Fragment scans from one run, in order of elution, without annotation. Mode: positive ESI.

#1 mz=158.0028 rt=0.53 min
125.0027 10000; 106.9923 8599; 97.0081 5903; 78.9977 2012; 98.0970 311; 158.0028 293; 130.0170 222

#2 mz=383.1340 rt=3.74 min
365.1218 10000; 319.1192 9062; 301.1076 8257; 347.1138 7778; 383.1388 7583; 273.1127 6064; 366.1167 5269; 229.1225 5225; 301.1445 5225; 348.1104 5176; 366.1636 5176; 213.0916 5161; 215.1068 5078; 227.1067 5059; 231.1015 5010; 347.1508 4990; 348.1483 4978; 257.1174 4956

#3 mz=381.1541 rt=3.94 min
363.1493 10000; 317.1396 7014; 299.1281 6687; 345.1351 6614; 271.1332 5383; 229.1226 5034; 364.1402 5034; 257.1165 4611; 363.1088 4459; 317.1034 4189; 335.1526 3851; 335.1140 3597; 215.1067 3577; 173.0962 3569; 201.0908 3501; 271.0971 3372; 213.0914 3318; 239.1070 3290

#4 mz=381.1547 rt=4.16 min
363.1493 10000; 345.1351 7775; 317.1398 7750; 299.1286 7053; 271.1333 5421; 364.1431 5386; 229.1227 5172; 257.1168 4985; 215.1069 4487; 211.1124 4321; 335.1519 4109; 317.1026 3803; 303.1256 3504; 173.0962 3459; 243.1015 3440; 275.1285 3400; 289.1082 3260; 227.1073 3235

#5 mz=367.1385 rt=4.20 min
349.1310 10000; 303.1234 8921; 285.1125 7520; 331.1187 6729; 257.1174 6416; 215.1069 5732; 321.1350 5518; 243.1016 5034; 229.1222 4966; 171.1170 4651; 275.1283 4548; 173.0961 4370; 331.1555 4365; 349.1689 4272; 201.0912 4182; 157.1012 4143; 187.1120 4077; 350.1622 3872

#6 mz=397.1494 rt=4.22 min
379.1385 10000; 333.1344 8970; 315.1231 8818; 361.1293 8179; 287.1282 8115; 380.1350 6836; 362.1263 6245; 397.1474 5957; 273.1128 5581; 241.1225 5156; 227.1072 5015; 269.1177 4873; 245.1169 4741; 199.1118 4680; 255.1020 4502; 351.1448 4465; 315.1596 4248; 319.1194 4226

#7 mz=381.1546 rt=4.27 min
363.1483 10000; 345.1346 9019; 299.1284 7949; 317.1394 7729; 271.1335 6831; 257.1174 6382; 229.1219 5605; 215.1065 5005; 364.1402 4880; 335.1521 4026; 317.1022 3997; 243.1009 3960; 243.1376 3958; 253.1227 3860; 303.1249 3855; 201.0909 3833; 157.1011 3760; 199.1117 3711

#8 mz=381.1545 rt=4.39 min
363.1444 10000; 381.1591 8574; 317.1394 7905; 299.1284 7822; 271.1334 7710; 345.1347 7700; 257.1169 5723; 229.1225 5308; 364.1401 5132; 215.1066 4951; 335.1516 4604; 157.1012 4077; 327.1230 3994; 173.0962 3923; 289.1444 3860; 171.1165 3843; 346.1329 3831; 211.1121 3689

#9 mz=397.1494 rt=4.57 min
333.1338 10000; 361.1281 9683; 315.1227 9336; 287.1278 7949; 397.1443 7886; 379.1349 7734; 362.1284 6675; 241.1221 6660; 269.1170 5718; 227.1066 5693; 380.1321 5532; 362.1654 5474; 245.1172 5469; 273.1126 5396; 361.1664 5259; 173.0960 5210; 351.1455 5127; 315.1588 5020

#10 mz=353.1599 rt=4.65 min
335.1512 10000; 317.1393 9150; 271.1334 8667; 289.1444 8613; 229.1221 6680; 243.1381 6562; 353.1637 6167; 289.1079 6030; 336.1487 5557; 215.1066 5547; 335.1135 4883; 261.1129 4700; 307.1557 4688; 201.0911 4658; 173.0963 4651; 247.1326 4541; 187.1119 4331; 201.1274 4155

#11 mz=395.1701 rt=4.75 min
313.1437 10000; 395.1750 9956; 331.1545 9658; 377.1624 9561; 359.1498 9224; 215.1066 6724; 331.1183 6621; 271.1332 6562; 341.1388 6362; 285.1489 6333; 377.1235 5957; 378.1594 5605; 225.1272 5146; 267.1382 5137; 257.1171 4949; 299.1282 4890; 229.1222 4868; 171.1169 4729

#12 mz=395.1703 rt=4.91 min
377.1620 10000; 331.1548 9683; 359.1501 9390; 313.1440 8174; 395.1749 7690; 378.1599 6387; 285.1490 6221; 271.1332 5405; 229.1220 5332; 243.1382 5293; 360.1493 4675; 377.1224 4395; 241.1230 4299; 349.1671 4250; 349.1283 4199; 173.0963 4189; 257.1170 4146; 317.1399 4116

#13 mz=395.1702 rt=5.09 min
377.1609 10000; 331.1544 9561; 359.1497 8789; 313.1435 7983; 395.1750 6689; 285.1485 6621; 271.1332 5229; 229.1223 4761; 317.1390 4631; 157.1011 4421; 378.1589 4409; 225.1273 4392; 243.1382 4265; 171.1169 4106; 341.1382 4009; 299.1280 3845; 257.1172 3840; 267.1385 3833

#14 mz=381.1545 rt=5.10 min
317.1385 10000; 363.1445 8213; 381.1508 7485; 345.1332 6641; 299.1280 6567; 271.1329 6396; 243.1381 5361; 257.1174 5308; 229.1223 5039; 299.1639 4661; 335.1500 4343; 289.1438 4185; 173.0961 4053; 345.1701 3948; 253.1227 3721; 215.1067 3591; 187.1119 3501; 171.1170 3494

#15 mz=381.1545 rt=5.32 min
317.1386 10000; 363.1444 9175; 381.1497 7319; 229.1223 6631; 345.1335 6592; 271.1332 6294; 299.1280 5947; 335.1494 5698; 257.1171 5190; 345.1704 5049; 289.1438 5029; 299.1643 4907; 243.1384 4658; 215.1066 4165; 363.1817 4160; 173.0959 3982; 317.1752 3975; 275.1281 3972

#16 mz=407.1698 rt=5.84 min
407.1685 10000; 389.1555 6133; 343.1523 5083; 371.1452 3586; 325.1422 3486; 297.1475 3120; 283.1320 2937; 389.1963 2778; 269.1527 2644; 315.1583 2585; 361.1640 2571; 255.1383 2563; 371.1902 2549; 279.1370 2433; 241.1219 2345; 325.1792 2224; 199.1118 2151; 171.1170 2081

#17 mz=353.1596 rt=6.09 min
335.1491 10000; 289.1440 9888; 317.1383 8291; 336.1519 7339; 271.1334 6665; 243.1382 6519; 353.1560 6416; 229.1223 6138; 307.1547 6006; 317.1753 5361; 247.1329 5181; 318.1411 4971; 275.1279 4705; 159.1171 4680; 201.1275 4639; 187.1116 4602; 261.1489 4473; 133.1012 4438

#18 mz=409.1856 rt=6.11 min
391.1752 10000; 327.1590 8994; 345.1700 8784; 373.1639 7749; 392.1775 6484; 374.1666 6445; 285.1488 5942; 281.1535 5435; 363.1824 5034; 243.1377 4802; 331.1542 4739; 171.1167 4731; 107.0859 4648; 355.1540 4514; 109.0652 4390; 119.0858 4351; 215.1070 4304; 229.1225 4280

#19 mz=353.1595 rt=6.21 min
289.1439 10000; 335.1493 9502; 317.1387 8208; 229.1224 7300; 353.1576 6904; 271.1335 6602; 243.1383 6577; 307.1547 6558; 336.1521 6372; 187.1118 5869; 261.1486 5347; 247.1328 5269; 119.0858 5249; 318.1413 5225; 201.1276 5122; 159.1169 5073; 275.1283 4995; 317.1756 4868

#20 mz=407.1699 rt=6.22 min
407.1683 10000; 343.1534 4814; 389.1552 4075; 371.1478 3638; 343.1908 3293; 361.1645 2988; 389.2045 2751; 325.1799 2649; 371.1863 2603; 297.1482 2522; 325.1428 2455; 269.1532 2406; 171.1170 2285; 255.1383 2269; 315.1588 2253; 119.0859 2205; 297.1851 2175; 241.1221 2133

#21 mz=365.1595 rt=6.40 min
365.1582 10000; 347.1488 9424; 301.1434 8652; 329.1383 8252; 347.1858 7505; 329.1752 7119; 319.1544 6113; 301.1799 5576; 273.1489 5425; 287.1281 4690; 171.1167 4678; 241.1223 4539; 259.1331 4487; 255.1379 4307; 283.1331 4099; 213.1274 4084; 107.0858 4036; 119.0856 3840

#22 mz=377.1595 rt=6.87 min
377.1579 10000; 359.1479 4553; 359.1861 3799; 313.1797 3611; 331.1539 3428; 341.1749 2942; 313.1432 2861; 183.1169 2213; 271.1331 2163; 331.1906 2047; 157.1015 2036; 341.1377 1992; 295.1694 1979; 239.1429 1964; 299.1640 1949; 211.1122 1920; 285.1490 1910; 225.1280 1842

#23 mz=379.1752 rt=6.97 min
379.1735 10000; 315.1594 8613; 361.1645 7900; 362.1651 6123; 343.1537 4988; 297.1487 4697; 333.1699 4648; 171.1169 4622; 255.1380 4302; 301.1438 4163; 157.1014 3757; 269.1537 3694; 344.1565 3533; 173.0961 3525; 241.1226 3477; 133.1012 3445; 273.1487 3313; 227.1429 3291

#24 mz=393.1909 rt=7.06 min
393.1949 10000; 375.1794 9258; 329.1752 7227; 357.1704 5845; 269.1544 5552; 311.1648 5342; 283.1694 5078; 315.1592 4456; 297.1490 4141; 376.1807 3870; 358.1712 3608; 287.1646 3406; 107.0861 3364; 171.1173 3318; 123.0805 3215; 157.1013 3206; 241.1576 3079; 145.1011 2993

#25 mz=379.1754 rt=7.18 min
379.1740 10000; 361.1646 6187; 315.1593 4768; 343.1536 4009; 362.1670 3479; 333.1699 3218; 343.1911 3196; 361.2023 3193; 301.1436 3159; 255.1377 3147; 185.1326 3118; 319.1548 3035; 273.1488 2817; 133.1011 2681; 269.1537 2578; 119.0858 2556; 297.1484 2529; 287.1647 2520

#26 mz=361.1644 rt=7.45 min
361.1633 10000; 343.1537 3071; 343.1912 3018; 315.1595 2690; 297.1494 2220; 269.1541 1896; 297.1856 1849; 315.1960 1825; 157.1008 1591; 171.1169 1434; 325.1809 1389; 255.1376 1382; 227.1429 1362; 283.1328 1356; 145.1011 1318; 159.1168 1304; 119.0859 1189; 301.1442 1183

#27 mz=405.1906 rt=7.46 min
405.1897 10000; 387.1797 3984; 341.1767 2415; 157.1015 2064; 369.1684 2048; 341.2060 2036; 323.1649 1873; 133.1015 1736; 225.1271 1659; 295.1694 1655; 387.2192 1648; 369.2056 1646; 299.1643 1613; 107.0860 1562; 135.0805 1553; 359.1832 1539; 119.0858 1508; 95.0861 1503

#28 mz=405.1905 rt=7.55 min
405.1895 10000; 387.1769 4248; 359.1848 3281; 341.1750 2397; 107.0857 2085; 369.1670 1868; 369.2089 1860; 159.1168 1859; 121.1013 1841; 171.1169 1841; 299.1642 1837; 119.0857 1759; 183.1168 1708; 157.1011 1677; 123.0808 1663; 387.2183 1646; 145.1008 1564; 109.0651 1561

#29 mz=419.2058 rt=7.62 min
401.1940 10000; 383.1819 7189; 369.1308 7088; 119.0857 6919; 355.1911 6649; 107.0858 6485; 337.1799 5733; 173.0959 5426; 159.1166 5175; 171.1176 5098; 95.0861 5058; 157.1016 5045; 145.1016 5032; 135.0809 5008; 159.0807 4918; 105.0703 4841; 387.1438 4505; 133.1016 4460

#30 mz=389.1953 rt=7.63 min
389.1962 10000; 371.1856 3743; 325.1806 3274; 297.1854 2246; 343.1914 2163; 353.1742 2087; 119.0855 1966; 133.1013 1873; 107.0859 1814; 95.0859 1767; 307.1690 1741; 371.1468 1702; 109.0654 1612; 311.1647 1583; 329.1753 1560; 371.2231 1490; 145.1016 1461; 121.1015 1435

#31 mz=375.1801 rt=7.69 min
375.1787 10000; 145.1013 2737; 357.1691 2512; 215.1071 2264; 191.1069 1842; 357.2073 1729; 329.1750 1687; 311.1641 1622; 163.1121 1548; 169.1015 1489; 171.1171 1443; 131.0858 1377; 339.1958 1368; 95.0860 1334; 283.1696 1318; 143.0853 1313; 119.0859 1247; 133.1010 1193

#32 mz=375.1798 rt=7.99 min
375.1784 10000; 357.1679 2771; 329.1747 2014; 311.1646 1841; 357.2025 1816; 283.1698 1561; 339.1955 1400; 107.0858 1333; 297.1485 1320; 157.1015 1257; 311.2003 1244; 133.1011 1205; 171.1172 1153; 223.1488 1124; 269.1541 1094; 145.1014 1085; 175.1119 1075; 315.1587 1057

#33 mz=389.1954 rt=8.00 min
389.1947 10000; 371.1847 2539; 325.1798 1971; 353.1747 1909; 343.1911 1578; 329.1729 1376; 157.1015 1203; 311.1645 1132; 297.1852 1124; 119.0857 1085; 107.0860 1063; 171.1171 1008; 159.1172 989; 227.1069 874; 95.0860 873; 145.1013 869; 241.1226 866; 147.0804 865

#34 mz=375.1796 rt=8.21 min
375.1784 10000; 357.2051 2374; 357.1703 2072; 339.1963 1818; 311.1641 1636; 311.2007 1564; 329.1753 1489; 145.1015 1298; 283.1694 1205; 297.1495 1096; 133.1012 1078; 107.0858 1071; 339.1588 1054; 343.1525 1046; 119.0858 1014; 109.0651 1004; 211.1488 978; 161.0967 972

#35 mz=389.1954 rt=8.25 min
389.1948 10000; 371.1848 2622; 353.1745 1610; 343.1917 1539; 107.0860 1526; 297.1846 1406; 311.1632 1392; 145.1014 1333; 133.1014 1311; 95.0861 1281; 135.0805 1270; 213.1274 1199; 329.1745 1186; 121.1016 1126; 325.1791 1103; 209.1327 1096; 93.0704 1094; 371.2226 1079

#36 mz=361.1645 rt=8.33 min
361.1628 10000; 343.1535 3787; 343.1908 3494; 297.1485 3425; 315.1588 2971; 297.1852 2399; 255.1377 2317; 325.1797 2150; 269.1536 2095; 171.1168 1941; 315.1961 1759; 283.1697 1675; 213.1277 1588; 157.1017 1565; 301.1433 1522; 283.1330 1504; 145.1013 1456; 81.0705 1449

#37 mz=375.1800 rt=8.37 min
375.1780 10000; 357.2050 2720; 357.1712 2539; 339.1943 1952; 311.2006 1835; 311.1639 1798; 187.1110 1671; 133.1010 1638; 171.1169 1500; 143.0856 1427; 145.1015 1375; 121.1016 1312; 329.1753 1296; 95.0860 1273; 329.2135 1262; 269.1534 1237; 107.0859 1235; 157.1013 1227

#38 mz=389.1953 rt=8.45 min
389.1945 10000; 371.1821 2476; 343.1898 1627; 371.2226 1421; 107.0858 1359; 325.1797 1344; 311.1634 1293; 119.0859 1274; 353.1744 1204; 95.0860 1202; 169.1015 1113; 325.2164 1097; 283.1688 1057; 159.1171 1049; 157.1017 1014; 265.1586 1011; 109.0651 918; 93.0705 891

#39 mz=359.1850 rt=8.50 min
359.1844 10000; 341.1744 2800; 295.1696 1881; 313.1803 1835; 341.2117 1700; 81.0704 1660; 341.1378 1660; 133.1015 1620; 93.0705 1429; 107.0862 1420; 105.0704 1412; 299.1653 1412; 109.0651 1281; 253.1589 1265; 99.0808 1230; 119.0858 1207; 145.1015 1164; 211.1129 1148

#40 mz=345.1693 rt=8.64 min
345.1675 10000; 327.1591 3340; 327.1956 2627; 299.1643 2561; 281.1542 2046; 157.1015 1603; 239.1437 1586; 109.1018 1530; 285.1493 1512; 197.1328 1438; 285.1225 1416; 159.1171 1400; 225.1276 1390; 109.0652 1389; 183.1172 1372; 299.2004 1332; 267.1394 1310; 161.0964 1265

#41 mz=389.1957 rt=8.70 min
389.1941 10000; 371.1818 2284; 343.1898 1868; 107.0859 1462; 157.1014 1288; 371.2223 1246; 105.0701 1222; 325.1796 1144; 353.2120 1135; 159.1168 1131; 119.0859 1105; 121.1017 1103; 93.0703 1096; 173.1322 1076; 145.1012 1025; 211.1118 998; 121.0652 969; 95.0859 956

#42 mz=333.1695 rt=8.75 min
333.1690 10000; 315.1958 5288; 315.1594 4768; 287.1649 4592; 81.0705 4407; 107.0860 3464; 287.2007 3325; 145.1010 3142; 269.1543 3135; 119.0860 2996; 157.1008 2988; 213.1277 2920; 273.1490 2783; 95.0858 2727; 173.1331 2722; 297.1853 2695; 255.1366 2644; 269.1859 2610

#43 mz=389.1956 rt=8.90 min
389.1945 10000; 371.1843 2257; 329.1750 1637; 371.2236 1581; 343.1917 1464; 145.1017 1426; 135.0809 1311; 121.1015 1261; 119.0859 1223; 95.0862 1212; 93.0705 1163; 81.0707 1140; 195.1175 1136; 173.0967 1098; 357.1692 1096; 109.1018 1066; 109.0655 1059; 325.2158 982

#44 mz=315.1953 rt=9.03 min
315.1958 10000; 297.1850 3289; 297.1485 3120; 209.1332 2444; 81.0707 2433; 269.1544 2418; 95.0860 1971; 145.1015 1837; 269.1901 1759; 255.1757 1743; 241.1229 1703; 105.0705 1653; 251.1432 1653; 119.0859 1648; 107.0861 1619; 121.1013 1609; 199.1122 1609; 171.1172 1570

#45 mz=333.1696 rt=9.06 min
333.1689 10000; 315.1956 6523; 315.1593 5469; 81.0706 5376; 287.1647 5083; 287.2006 4675; 95.0860 4443; 107.0860 4370; 119.0858 4001; 185.1326 3730; 159.1171 3630; 171.1168 3308; 269.1547 3228; 173.1324 3220; 157.1013 2798; 145.1013 2732; 109.1017 2705; 297.1490 2678

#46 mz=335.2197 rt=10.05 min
335.2194 10000; 317.2108 2001; 95.0861 1647; 107.0860 1646; 105.0701 1606; 81.0706 1600; 123.0811 1368; 109.1015 1315; 159.1171 1187; 119.0857 1175; 121.1013 1148; 299.2013 1104; 173.1321 1056; 149.0962 1036; 133.1011 1032; 171.1171 978; 161.1325 970; 93.0704 958

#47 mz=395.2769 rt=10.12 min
395.2770 10000; 241.0689 792; 95.0860 768; 81.0704 702; 377.2068 673; 145.1012 602; 121.1015 588; 135.1164 543; 93.0704 527; 105.0701 516; 107.0859 488; 159.1174 465; 187.1123 456; 171.1172 441; 133.1012 423; 135.0801 406; 149.0958 400; 207.1186 395

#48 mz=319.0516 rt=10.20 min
319.0515 10000; 231.1017 3904; 171.1166 3623; 301.2165 3286; 185.1325 3250; 133.1015 3213; 231.1376 3120; 301.1803 3115; 159.1167 3005; 287.1646 2856; 199.1483 2642; 109.1015 2590; 273.1865 2493; 127.0759 2429; 157.1014 2388; 241.1591 2355; 145.1016 2240; 107.0860 2236

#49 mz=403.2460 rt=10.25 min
403.2487 10000; 95.0860 1587; 121.1014 1340; 109.1018 1191; 81.0704 1186; 131.0859 1105; 109.0652 1078; 107.0859 1042; 93.0705 922; 105.0702 859; 339.2322 825; 95.0495 814; 119.0859 812; 209.1335 812; 175.1125 811; 149.0964 804; 145.1012 763; 385.2390 708

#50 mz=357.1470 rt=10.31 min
357.1473 10000; 95.0860 740; 121.1016 715; 81.0705 631; 339.1951 556; 135.1171 542; 109.1014 540; 107.0860 522; 119.0858 504; 339.2335 465; 226.1596 463; 133.1014 420; 83.0863 407; 93.0704 397; 171.1173 377; 147.1171 356; 311.1996 347; 157.1015 331

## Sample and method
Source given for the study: environmental samples
Instrument: Q Exactive
Preparation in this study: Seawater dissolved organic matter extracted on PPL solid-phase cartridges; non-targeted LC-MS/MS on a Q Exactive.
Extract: PPL solid-phase extraction
Setting: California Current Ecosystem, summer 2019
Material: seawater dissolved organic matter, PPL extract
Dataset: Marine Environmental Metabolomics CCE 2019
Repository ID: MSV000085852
